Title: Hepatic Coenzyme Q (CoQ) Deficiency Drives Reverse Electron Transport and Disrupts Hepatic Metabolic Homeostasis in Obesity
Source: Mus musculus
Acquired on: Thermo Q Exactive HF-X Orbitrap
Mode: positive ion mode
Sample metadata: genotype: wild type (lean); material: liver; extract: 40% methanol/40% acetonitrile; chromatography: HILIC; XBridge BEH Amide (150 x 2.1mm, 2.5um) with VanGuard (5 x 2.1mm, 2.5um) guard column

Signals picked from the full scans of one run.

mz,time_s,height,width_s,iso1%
374.963,379,1.9e6,5,8
456.966,379,1.8e6,5,8
344.985,379,1.7e6,8,8
538.969,379,1.6e6,5,10
679.014,379,1.4e6,5,-
620.972,379,1.0e6,5,14
284.972,379,7.7e5,8,6
702.975,379,7.3e5,5,-
426.988,379,7.2e5,8,13
761.017,379,6.8e5,5,-
144.985,379,5.0e5,5,-
784.979,379,4.9e5,5,-
508.991,379,4.8e5,5,11
556.996,379,4.2e5,5,-
638.999,379,3.6e5,5,-
590.994,379,3.1e5,5,15
366.976,379,2.5e5,8,9
480.927,379,2.5e5,6,-
392.990,379,2.5e5,6,-
398.924,379,2.5e5,8,-
393.210,379,2.4e5,9,16
305.157,380,2.4e6,13,13
349.183,380,8.1e5,10,16
250.949,380,5.7e5,9,-
332.952,380,3.7e5,8,-
267.089,380,2.8e5,8,-
261.131,381,4.5e6,27,10
173.079,381,2.6e6,10,-
162.009,381,6.3e5,10,-
214.112,381,3.2e5,7,-
198.989,381,3.0e5,42,-
302.974,381,3.0e5,12,7
298.025,381,2.7e5,4,-
164.007,381,2.7e5,10,-
217.105,383,7.1e6,38,9
180.979,383,1.8e6,38,-
134.019,383,1.3e6,7,3
179.035,383,1.2e6,6,4
200.068,383,4.5e5,10,-
222.005,383,3.2e5,39,-
